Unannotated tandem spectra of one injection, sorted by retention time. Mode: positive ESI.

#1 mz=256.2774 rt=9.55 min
peak_mz | height
93.0693 | 100
95.0846 | 67
97.0627 | 56
107.0896 | 77
109.1009 | 61
119.8735 | 68
141.9422 | 56
170.0089 | 68
191.1718 | 59
192.8763 | 74
206.0861 | 73
215.0910 | 74
215.1932 | 65
221.1467 | 76
231.1570 | 74
232.9184 | 58
237.0646 | 71
238.0739 | 74
238.2464 | 62
239.1468 | 56
241.0650 | 65
254.2659 | 56

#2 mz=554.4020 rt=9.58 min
peak_mz | height
223.0799 | 51
226.9528 | 100
294.9327 | 51
298.1641 | 51
326.2234 | 51
350.8869 | 58
380.7824 | 59
408.7715 | 56
418.8715 | 53
438.3321 | 61
452.4192 | 54
459.6658 | 51
478.0623 | 56
485.3703 | 56
511.8012 | 56
513.4234 | 66
528.0701 | 53
543.8821 | 73
551.4379 | 54
551.6308 | 90
551.9081 | 69
552.8599 | 65

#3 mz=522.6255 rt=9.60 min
peak_mz | height
184.8860 | 52
203.0399 | 62
216.0666 | 56
226.9426 | 44
252.9658 | 61
254.2876 | 52
270.3130 | 100
273.1336 | 71
317.9001 | 61
320.8565 | 63
380.2490 | 57
383.7819 | 52
385.1712 | 45
390.8794 | 63
393.7926 | 50
406.8455 | 50
421.3114 | 46
423.8644 | 45
434.1328 | 54
515.6029 | 61
519.5466 | 63
520.5807 | 100

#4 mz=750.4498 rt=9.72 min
peak_mz | height
709.3795 | 100
710.3842 | 48
711.3790 | 46
712.3781 | 20
713.3823 | 4

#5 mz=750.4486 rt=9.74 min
peak_mz | height
693.3489 | 5
709.3787 | 100
710.3846 | 46
711.3789 | 53
712.3794 | 29
713.3814 | 8

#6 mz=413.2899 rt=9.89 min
peak_mz | height
133.0280 | 32
157.0632 | 28
243.9490 | 29
260.9628 | 26
295.3309 | 26
301.1329 | 26
302.1350 | 26
316.2197 | 33
320.0109 | 24
338.3309 | 23
371.1980 | 22
372.1649 | 26
403.1510 | 29
410.4694 | 77
411.2986 | 46
411.4679 | 100

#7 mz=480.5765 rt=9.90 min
peak_mz | height
122.0573 | 87
128.9575 | 82
183.1013 | 69
243.2967 | 70
256.2612 | 78
256.2994 | 96
277.9094 | 76
329.8044 | 78
340.2703 | 93
341.3542 | 82
341.7404 | 100
378.1670 | 70
413.2577 | 69
415.7640 | 85
436.9637 | 87
437.4756 | 70
441.2887 | 85
460.4527 | 76
464.8105 | 70
477.2893 | 80
477.3140 | 72
478.5365 | 80

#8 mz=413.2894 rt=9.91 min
peak_mz | height
140.9593 | 19
170.9984 | 19
181.9052 | 24
188.0441 | 21
189.0144 | 20
218.8602 | 23
273.1758 | 27
301.1464 | 51
302.1357 | 19
313.7197 | 20
319.0688 | 20
327.2259 | 19
333.8220 | 23
350.0956 | 25
350.1328 | 24
351.7995 | 26
352.1430 | 26
401.8382 | 24
403.8275 | 21
410.4630 | 100
411.3097 | 50
411.4738 | 99

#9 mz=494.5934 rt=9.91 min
peak_mz | height
93.0728 | 45
135.0907 | 41
149.0495 | 46
226.9499 | 72
242.2828 | 89
253.0730 | 51
257.8029 | 43
266.8055 | 44
271.3183 | 53
288.9214 | 64
306.8972 | 51
351.7584 | 60
356.9097 | 41
360.8724 | 40
360.9102 | 45
364.2983 | 56
403.3597 | 43
448.9275 | 41
475.4965 | 49
476.2346 | 41
491.1074 | 43
492.5376 | 100

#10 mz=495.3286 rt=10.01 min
peak_mz | height
127.1048 | 29
158.9653 | 29
160.9968 | 32
162.9904 | 31
187.1805 | 45
193.1552 | 31
204.9800 | 31
226.9466 | 100
252.7508 | 31
270.3162 | 30
335.0713 | 33
346.3121 | 36
362.9352 | 35
411.2413 | 35
413.2713 | 57
414.2656 | 32
443.4717 | 34
447.5171 | 30
475.3284 | 36
492.5542 | 42
493.3427 | 37
493.5505 | 44

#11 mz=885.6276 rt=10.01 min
peak_mz | height
413.2666 | 36
414.2686 | 9
494.5646 | 12
495.3000 | 100
495.5688 | 4
496.3033 | 28
497.3038 | 5

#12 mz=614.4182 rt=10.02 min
peak_mz | height
149.0223 | 39
158.9622 | 36
196.9794 | 34
226.9526 | 100
234.0140 | 34
251.0343 | 35
257.0078 | 43
263.0591 | 43
265.0523 | 44
267.0424 | 37
291.0901 | 60
293.0801 | 43
300.9994 | 86
319.0447 | 37
326.9780 | 59
344.9857 | 49
346.9903 | 55
413.2628 | 58
428.2525 | 37
439.1110 | 37
457.1170 | 53
502.2550 | 36

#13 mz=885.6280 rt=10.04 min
peak_mz | height
226.9494 | 5
301.1389 | 5
362.9296 | 5
413.2648 | 31
414.2708 | 9
494.5637 | 43
495.2996 | 100
495.5701 | 20
496.3037 | 30
496.5724 | 6
497.3036 | 10

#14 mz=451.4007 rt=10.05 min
peak_mz | height
413.2650 | 100
414.2679 | 18

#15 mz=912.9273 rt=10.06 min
peak_mz | height
226.9514 | 6
227.9598 | 4
243.9496 | 5
413.2641 | 13
424.9051 | 4
451.3789 | 5
456.8295 | 7
488.7639 | 5
522.5961 | 100
523.5958 | 36
524.6054 | 10
524.8231 | 5

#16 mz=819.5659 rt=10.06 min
peak_mz | height
154.0748 | 4
181.1277 | 5
198.9960 | 5
207.0522 | 4
226.9461 | 7
413.2625 | 11
414.2640 | 7
425.2554 | 7
427.2792 | 11
428.2855 | 17
429.2373 | 100
430.2430 | 40
430.9040 | 13
431.2407 | 23
432.2379 | 5
451.3800 | 4
482.7894 | 4
595.6941 | 4

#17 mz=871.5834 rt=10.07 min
peak_mz | height
299.8051 | 9
310.3132 | 13
362.9267 | 9
383.8554 | 10
398.6689 | 13
413.2651 | 100
414.2671 | 42
415.2747 | 13
429.2237 | 10
430.9185 | 14
468.8194 | 11
479.3409 | 9
480.5497 | 76
481.2630 | 17
481.5490 | 34
482.2751 | 13
482.5478 | 13
483.2793 | 15
566.8818 | 14
803.5475 | 15
868.5247 | 14
868.5775 | 13

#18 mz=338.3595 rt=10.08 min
peak_mz | height
95.0823 | 24
96.8899 | 24
100.0836 | 36
109.0964 | 25
111.1202 | 29
125.0975 | 22
149.1315 | 39
153.1301 | 39
156.0302 | 26
156.1396 | 39
167.1786 | 23
170.1553 | 23
172.8806 | 22
184.8808 | 22
212.2001 | 43
223.2069 | 27
226.2246 | 40
251.2337 | 22
303.2977 | 53
321.3130 | 100
322.3221 | 33
323.3315 | 27

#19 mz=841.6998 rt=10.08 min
peak_mz | height
158.9694 | 18
184.8889 | 10
187.0385 | 11
226.9507 | 36
297.1300 | 10
298.9821 | 10
301.1396 | 10
337.2307 | 11
398.4344 | 11
406.8409 | 9
413.2609 | 100
414.2672 | 37
424.9092 | 10
430.9129 | 15
451.3715 | 45
452.3708 | 23
454.8337 | 13
498.9098 | 16
502.8250 | 11
607.3014 | 10
774.3028 | 10
776.0594 | 10

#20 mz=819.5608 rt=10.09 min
peak_mz | height
121.0986 | 5
198.9791 | 6
226.9491 | 8
252.0103 | 7
252.1525 | 5
280.0942 | 5
300.9054 | 4
388.8521 | 6
413.2612 | 28
414.2604 | 7
425.2826 | 5
425.5125 | 6
427.2874 | 15
428.2776 | 11
429.2382 | 100
430.2394 | 35
430.9123 | 7
431.2336 | 18
446.2118 | 5
454.2906 | 4
689.5284 | 5
817.7415 | 5

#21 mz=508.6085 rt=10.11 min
peak_mz | height
189.1078 | 13
191.1330 | 8
210.1139 | 10
219.9663 | 8
221.9633 | 10
226.9419 | 7
243.1271 | 7
256.2529 | 8
267.8149 | 8
286.9379 | 9
301.1409 | 7
306.8884 | 8
309.1300 | 8
338.7464 | 8
357.0197 | 8
373.1579 | 8
404.3967 | 8
413.2672 | 100
413.3266 | 9
493.5552 | 8
506.3580 | 9
506.5719 | 12

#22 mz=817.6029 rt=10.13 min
peak_mz | height
121.1013 | 5
226.9490 | 17
238.9130 | 5
251.1274 | 4
265.9068 | 4
279.9554 | 5
282.8266 | 5
301.1387 | 4
362.9317 | 8
413.2049 | 5
413.2645 | 51
414.2710 | 18
424.4823 | 7
427.2816 | 42
428.2945 | 15
429.1429 | 5
429.2404 | 100
430.2413 | 27
431.2408 | 10
445.2975 | 7
514.7864 | 5
616.7968 | 4

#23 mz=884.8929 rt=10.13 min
peak_mz | height
158.9646 | 6
198.9715 | 6
226.9565 | 16
242.9269 | 6
356.0657 | 6
388.8603 | 6
413.2695 | 9
414.2723 | 18
430.9279 | 6
449.3343 | 7
492.5556 | 6
494.5648 | 100
495.2988 | 32
495.5708 | 28
496.3017 | 16
496.3582 | 10
496.5709 | 16
497.2963 | 10
500.4020 | 6
516.8159 | 6
723.6039 | 6
817.8041 | 6

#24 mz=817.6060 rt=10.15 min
peak_mz | height
106.9497 | 6
135.0011 | 8
226.9516 | 9
288.9276 | 9
292.7255 | 7
292.9073 | 6
303.1515 | 7
345.3763 | 7
413.2646 | 100
414.2639 | 19
425.2642 | 9
426.3563 | 7
427.2813 | 45
428.2862 | 14
429.2398 | 71
430.2421 | 36
430.9135 | 6
444.8693 | 7
516.8613 | 8
688.2828 | 7
815.5066 | 9
816.0807 | 7

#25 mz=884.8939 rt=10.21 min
peak_mz | height
48.0115 | 6
158.9568 | 12
200.9580 | 8
226.9505 | 10
362.9198 | 7
388.8434 | 6
413.2669 | 10
428.2766 | 9
447.2306 | 7
456.8360 | 8
466.5390 | 7
491.2231 | 6
492.5520 | 6
494.4883 | 8
494.5636 | 100
495.2971 | 15
495.5676 | 47
496.5711 | 18
497.5823 | 9
578.8389 | 6
649.4846 | 6
816.5623 | 6

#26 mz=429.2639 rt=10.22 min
peak_mz | height
109.1033 | 8
128.1166 | 8
158.9653 | 19
223.0114 | 9
226.7840 | 6
226.9516 | 97
227.9554 | 17
254.8945 | 7
268.9237 | 8
307.1493 | 6
311.2885 | 7
316.2569 | 8
333.2815 | 7
363.9581 | 8
367.2114 | 8
383.2602 | 9
386.1098 | 6
392.2781 | 8
403.2491 | 6
426.1093 | 6
427.2835 | 100
427.3549 | 7

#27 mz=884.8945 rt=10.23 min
peak_mz | height
158.9646 | 13
226.9505 | 25
296.2876 | 9
362.9241 | 10
427.2769 | 7
429.1962 | 7
457.1429 | 7
472.3698 | 8
475.1076 | 7
481.2877 | 8
492.5562 | 15
493.5651 | 7
494.5650 | 100
495.3005 | 11
495.5674 | 30
496.5710 | 21
498.8935 | 12
560.2638 | 7
637.9221 | 7
678.2468 | 7
704.7434 | 7
761.2793 | 7

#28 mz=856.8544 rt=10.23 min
peak_mz | height
166.9141 | 9
213.1222 | 8
226.9482 | 24
227.9605 | 10
288.9205 | 10
306.2396 | 10
326.8778 | 10
363.1305 | 8
401.2373 | 10
414.3026 | 11
442.1068 | 9
444.8647 | 9
449.0639 | 9
455.3319 | 9
463.1540 | 9
465.3754 | 8
466.5334 | 100
467.5357 | 71
468.5427 | 17
515.7482 | 9
672.8566 | 9
792.4704 | 11

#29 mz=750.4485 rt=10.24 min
peak_mz | height
413.2609 | 5
709.3807 | 100
710.3832 | 40
711.3809 | 47
712.3842 | 21

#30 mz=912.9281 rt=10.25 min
peak_mz | height
226.9527 | 7
300.9785 | 6
301.2065 | 5
301.9150 | 5
314.8494 | 5
327.8966 | 6
329.2314 | 6
352.9061 | 5
362.9519 | 8
413.2778 | 7
476.6961 | 6
494.5722 | 13
497.9287 | 6
521.5884 | 9
522.5951 | 100
523.5969 | 56
524.5948 | 11
525.5884 | 5
565.3719 | 6
690.5598 | 7
692.8524 | 7
782.7340 | 6

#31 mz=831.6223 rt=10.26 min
peak_mz | height
101.1098 | 14
158.9621 | 15
200.9535 | 10
218.9255 | 10
220.9303 | 10
226.9475 | 18
272.7753 | 10
285.1470 | 10
301.1411 | 11
315.1615 | 12
356.9255 | 13
413.2626 | 100
414.2651 | 40
415.2714 | 19
427.2755 | 17
429.2436 | 10
438.4902 | 10
439.2765 | 30
441.2955 | 60
442.3021 | 30
444.2892 | 10
624.7495 | 12

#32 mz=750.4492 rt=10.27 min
peak_mz | height
709.3817 | 100
710.3837 | 44
711.3818 | 44
712.3828 | 16

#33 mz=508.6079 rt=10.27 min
peak_mz | height
158.0959 | 23
158.9621 | 26
189.0177 | 14
226.9497 | 59
256.2691 | 14
257.3056 | 18
284.3280 | 16
292.0141 | 14
308.8873 | 17
346.7682 | 14
374.8750 | 20
385.1719 | 17
413.2625 | 100
431.7523 | 14
432.1246 | 16
442.3497 | 15
453.7705 | 16
453.8002 | 17
465.2897 | 14
493.3346 | 15
493.5468 | 16
494.5422 | 20

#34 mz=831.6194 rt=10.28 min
peak_mz | height
189.0162 | 6
216.9191 | 6
226.9547 | 9
227.9455 | 11
228.2431 | 7
268.9420 | 6
301.1341 | 14
364.3680 | 8
375.1833 | 7
413.2648 | 100
414.2669 | 17
416.2617 | 6
427.2795 | 11
429.2385 | 14
429.2911 | 6
430.9339 | 7
439.2845 | 9
441.2942 | 76
442.5171 | 7
494.6971 | 6
637.3845 | 6
828.5275 | 6

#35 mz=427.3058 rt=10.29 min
peak_mz | height
144.0004 | 13
158.9627 | 28
220.9488 | 15
226.9518 | 100
229.0582 | 13
262.8384 | 18
271.8949 | 16
288.9167 | 29
291.9863 | 15
295.0927 | 16
300.2813 | 16
325.1847 | 13
332.8451 | 14
382.2161 | 14
386.2538 | 14
392.1868 | 14
411.9754 | 15
424.4874 | 31
425.2721 | 16
425.3612 | 14
425.4470 | 13
425.4925 | 11

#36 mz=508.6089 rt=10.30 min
peak_mz | height
152.1148 | 57
226.9483 | 54
243.2914 | 56
256.3004 | 52
270.3077 | 54
285.8060 | 53
301.1412 | 57
305.3551 | 51
306.8941 | 48
356.9066 | 53
371.1672 | 61
372.1855 | 57
374.8772 | 54
379.9122 | 49
413.2703 | 100
441.3032 | 85
443.3037 | 52
451.7919 | 56
465.0140 | 48
493.5813 | 64
505.3101 | 67
506.2949 | 51

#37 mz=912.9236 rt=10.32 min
peak_mz | height
198.9711 | 7
226.9505 | 9
253.1780 | 7
286.9917 | 6
301.1235 | 6
362.9237 | 6
414.2671 | 6
424.8936 | 6
447.9043 | 6
494.5637 | 19
495.5685 | 12
507.3300 | 6
520.5861 | 6
522.5955 | 100
523.5953 | 32
524.6068 | 22
525.5339 | 6
566.9014 | 6
631.2682 | 6
706.7570 | 6
842.7887 | 8
909.6526 | 9

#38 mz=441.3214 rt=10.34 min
peak_mz | height
189.0148 | 47
228.0425 | 47
238.9049 | 39
260.8934 | 46
290.8518 | 40
311.0190 | 44
319.2545 | 42
331.1374 | 57
344.8507 | 42
373.1591 | 50
394.1841 | 39
438.2940 | 47
438.5016 | 41
439.2871 | 100

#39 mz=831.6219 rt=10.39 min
peak_mz | height
140.0699 | 7
171.0036 | 8
226.9501 | 27
273.1858 | 8
301.1390 | 12
302.8176 | 8
342.1571 | 7
360.2263 | 8
362.9243 | 13
413.2641 | 100
413.3418 | 8
414.2637 | 35
421.1841 | 9
439.2768 | 8
441.2959 | 81
442.3000 | 25
443.3031 | 13
446.9857 | 8
522.8308 | 7
558.8516 | 8
759.5811 | 8
763.7556 | 8

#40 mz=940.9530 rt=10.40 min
peak_mz | height
168.9848 | 8
226.9498 | 18
227.9507 | 7
242.9218 | 6
318.9053 | 8
362.9277 | 10
430.9065 | 7
441.3000 | 9
449.7840 | 7
457.2733 | 7
466.5273 | 10
515.9048 | 8
518.3896 | 7
520.5759 | 8
522.5958 | 100
523.6008 | 55
524.6072 | 15
527.2910 | 6
702.8712 | 7
855.6162 | 7
882.8301 | 7
896.7791 | 10

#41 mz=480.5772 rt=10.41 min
peak_mz | height
148.8625 | 4
211.0173 | 4
228.2633 | 13
293.7228 | 4
366.3297 | 4
413.2627 | 9
414.2661 | 6
414.3418 | 4
415.6879 | 5
418.0814 | 4
439.2741 | 11
440.3089 | 4
441.2963 | 100
442.3008 | 31
443.2910 | 5
447.0724 | 5
464.5242 | 4
478.5218 | 6

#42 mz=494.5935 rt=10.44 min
peak_mz | height
226.9481 | 100
242.2872 | 45
243.2929 | 29
270.2428 | 55
270.2669 | 28
270.3152 | 27
276.9630 | 25
292.6846 | 25
294.9444 | 28
361.0024 | 35
362.9333 | 42
364.3454 | 27
378.8354 | 26
384.2273 | 29
412.7528 | 25
415.2271 | 32
423.3328 | 26
424.1645 | 28
428.2816 | 27
454.9798 | 28
492.4062 | 45
492.5542 | 95

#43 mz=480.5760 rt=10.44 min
peak_mz | height
153.0518 | 4
200.9525 | 4
203.1821 | 4
306.7764 | 4
441.2964 | 100
442.2961 | 37
442.3791 | 4
443.3034 | 5

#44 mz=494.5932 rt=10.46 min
peak_mz | height
158.9627 | 60
158.9878 | 21
178.9835 | 24
191.7746 | 21
226.9507 | 100
227.0896 | 19
242.2813 | 38
252.8867 | 19
270.3134 | 37
271.3167 | 19
276.7638 | 20
296.7225 | 19
322.3593 | 20
362.9245 | 27
427.2794 | 25
428.2814 | 19
445.7755 | 21
453.7758 | 25
455.3271 | 21
471.8277 | 20
491.7923 | 27
492.5468 | 66

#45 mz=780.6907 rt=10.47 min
peak_mz | height
226.9482 | 19
240.1971 | 5
277.1480 | 5
306.8943 | 5
316.1822 | 6
329.2458 | 5
346.9344 | 6
361.2892 | 5
362.9327 | 10
389.8508 | 5
439.2845 | 8
440.3462 | 5
441.2972 | 100
442.3019 | 30
445.1538 | 5
451.9232 | 6
505.8742 | 5
510.8552 | 7
522.5997 | 5
770.8522 | 6
777.5030 | 5
777.6029 | 7

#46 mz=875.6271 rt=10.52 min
peak_mz | height
149.0911 | 9
158.9576 | 8
226.9468 | 13
320.8558 | 8
322.8631 | 9
344.2629 | 9
382.7999 | 9
404.9047 | 8
414.7517 | 8
422.2023 | 10
430.9019 | 8
441.2928 | 18
442.3121 | 8
452.5155 | 9
453.5406 | 9
457.2711 | 100
458.2742 | 28
459.2725 | 14
639.7621 | 10
653.8027 | 9
742.1578 | 8
872.1484 | 10

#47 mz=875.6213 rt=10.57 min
peak_mz | height
158.9668 | 9
226.9521 | 25
294.9295 | 9
321.2873 | 5
381.1459 | 6
387.2942 | 6
441.2945 | 16
442.3061 | 9
443.2968 | 6
455.3076 | 10
457.2707 | 100
458.2694 | 31
459.2721 | 8
460.2769 | 9
470.8077 | 6
509.5816 | 6
540.8866 | 5
566.8739 | 8
567.9003 | 8
577.7127 | 7
601.8592 | 6
690.8037 | 7

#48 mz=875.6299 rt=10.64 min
peak_mz | height
158.9676 | 9
176.0346 | 10
221.0950 | 10
226.9510 | 14
228.9556 | 9
232.1832 | 9
238.9184 | 9
294.9455 | 8
336.9350 | 9
344.7761 | 9
441.2971 | 70
442.2976 | 14
453.2957 | 20
455.3156 | 92
456.3102 | 21
457.2710 | 100
457.9399 | 9
458.2725 | 26
459.2690 | 12
567.3130 | 9
742.4772 | 10
760.6076 | 9

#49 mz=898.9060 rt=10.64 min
peak_mz | height
104.0222 | 9
226.9551 | 19
290.9225 | 10
420.7800 | 9
420.9025 | 11
441.2977 | 31
442.8048 | 9
476.3218 | 10
479.2845 | 9
480.5480 | 100
481.5509 | 47
482.5424 | 13
488.8792 | 13
527.2959 | 9
591.2678 | 8
624.8431 | 17
655.4471 | 10
667.7896 | 9
692.8223 | 9
734.7855 | 9
778.7789 | 9
827.6432 | 8

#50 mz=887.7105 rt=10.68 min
peak_mz | height
226.9545 | 21
228.9589 | 9
333.9646 | 11
352.1886 | 8
381.0109 | 8
441.2931 | 28
442.2867 | 8
455.3126 | 10
456.3131 | 19
457.2611 | 11
466.5357 | 100
467.4681 | 10
467.5349 | 54
468.5534 | 14
471.2893 | 12
549.2541 | 15
591.2730 | 17
592.8152 | 12
609.2695 | 10
775.5403 | 12
800.9014 | 9
823.4469 | 8

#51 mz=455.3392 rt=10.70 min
peak_mz | height
154.0876 | 53
183.1128 | 40
184.8888 | 100
219.8481 | 42
252.8800 | 36
270.8655 | 44
286.9377 | 53
293.3517 | 47
320.8663 | 78
413.2753 | 64
414.2818 | 45
438.3562 | 43
452.4987 | 57
453.2885 | 41
453.3473 | 40
453.8036 | 53

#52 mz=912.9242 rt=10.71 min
peak_mz | height
158.9758 | 8
177.0953 | 8
214.9446 | 8
226.9467 | 22
233.2096 | 8
246.0997 | 8
294.9355 | 8
331.1879 | 8
336.9317 | 8
337.8310 | 8
362.9247 | 9
430.9130 | 15
441.3038 | 28
478.4706 | 9
494.5614 | 100
495.5680 | 37
496.2601 | 8
496.5599 | 16
551.2623 | 8
843.5977 | 8
893.7996 | 10
909.6531 | 13

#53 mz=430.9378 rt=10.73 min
peak_mz | height
52.0021 | 9
121.0967 | 7
149.0242 | 6
158.9627 | 17
159.9732 | 7
176.9312 | 8
184.9002 | 7
211.8224 | 6
214.9827 | 6
219.2260 | 6
226.9508 | 100
227.9590 | 7
241.0740 | 6
250.8842 | 8
252.8767 | 6
289.1712 | 5
317.9578 | 6
353.1493 | 9
428.1821 | 8
428.3015 | 6
428.3510 | 7
429.3175 | 10

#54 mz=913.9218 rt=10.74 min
peak_mz | height
113.9154 | 7
216.9210 | 7
226.9501 | 12
285.1202 | 7
430.9139 | 8
441.2903 | 10
442.2914 | 12
455.3214 | 7
456.8404 | 7
462.1819 | 8
480.5584 | 10
494.5637 | 100
495.5677 | 45
496.5682 | 12
498.8966 | 15
500.5192 | 7
527.7128 | 7
550.2554 | 7
607.2635 | 7
799.8151 | 7
817.8029 | 7
911.5875 | 10

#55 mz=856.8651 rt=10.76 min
peak_mz | height
438.5012 | 14
441.2961 | 100
442.3004 | 36
443.3041 | 7

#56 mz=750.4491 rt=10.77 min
peak_mz | height
226.9527 | 9
242.9250 | 4
441.2990 | 6
693.3491 | 12
709.3770 | 100
710.3815 | 57
711.3760 | 52
712.3800 | 23
713.3804 | 4

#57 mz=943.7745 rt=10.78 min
peak_mz | height
226.9489 | 33
308.0735 | 9
333.2043 | 10
438.5014 | 11
439.5023 | 9
441.2919 | 28
442.3037 | 16
464.0226 | 8
508.5782 | 21
522.5963 | 100
523.5998 | 52
524.6061 | 13
556.8051 | 9
654.7693 | 9
754.7073 | 10
854.2490 | 13
862.8272 | 8
873.8235 | 9
907.3323 | 9
940.6885 | 9
941.7207 | 13
941.7806 | 8

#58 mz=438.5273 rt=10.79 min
peak_mz | height
158.9652 | 28
178.1802 | 34
186.2176 | 30
207.0983 | 35
214.2536 | 34
223.0675 | 31
226.1098 | 31
226.9421 | 34
241.2128 | 29
242.2816 | 85
315.1538 | 100
317.1808 | 40
320.9634 | 34
327.3272 | 29
330.2685 | 31
349.3072 | 31
384.9368 | 35
388.8672 | 34
418.0902 | 29
420.4049 | 33
429.8141 | 29
436.4913 | 31

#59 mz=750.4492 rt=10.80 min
peak_mz | height
441.2968 | 8
683.5168 | 4
693.3530 | 11
709.3780 | 100
710.3813 | 48
711.3788 | 46
712.3750 | 13
713.3869 | 10
747.8464 | 5

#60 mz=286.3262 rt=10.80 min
peak_mz | height
87.9870 | 33
105.1234 | 33
133.1135 | 28
184.8865 | 29
187.0850 | 33
202.0315 | 36
207.9585 | 29
258.2446 | 33
268.2958 | 25
284.2932 | 100
284.3320 | 79
284.7101 | 28

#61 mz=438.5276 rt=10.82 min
peak_mz | height
171.0068 | 54
190.0178 | 54
214.2471 | 59
242.2752 | 85
243.7547 | 68
251.1589 | 67
252.8809 | 53
253.8841 | 92
260.2865 | 92
262.1199 | 60
265.7024 | 59
282.3159 | 100
286.2980 | 53
291.9257 | 54
306.8879 | 54
315.1559 | 83
335.9467 | 75
363.9314 | 59
377.0129 | 53
378.9050 | 64
422.9315 | 60
436.2871 | 82

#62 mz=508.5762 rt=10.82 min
peak_mz | height
151.1447 | 20
165.1064 | 28
166.1617 | 21
202.8276 | 20
242.2872 | 27
256.2622 | 59
256.3074 | 19
257.2650 | 35
284.2929 | 20
285.3078 | 21
306.9004 | 26
316.7988 | 19
354.3738 | 21
391.2265 | 19
441.1492 | 26
441.2938 | 100
442.2971 | 62
443.2753 | 21
444.2970 | 19
444.7641 | 19
486.5768 | 18
506.5622 | 45

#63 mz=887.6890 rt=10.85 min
peak_mz | height
455.3120 | 100
456.3178 | 32
457.3141 | 8
591.2541 | 5
609.2731 | 5

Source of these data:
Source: Cyanobacteria
Mass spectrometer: maXis
Preparation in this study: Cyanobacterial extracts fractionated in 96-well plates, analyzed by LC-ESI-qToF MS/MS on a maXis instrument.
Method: LC-ESI-qToF MS/MS, maXis
Title: Cyanobacteria
MassIVE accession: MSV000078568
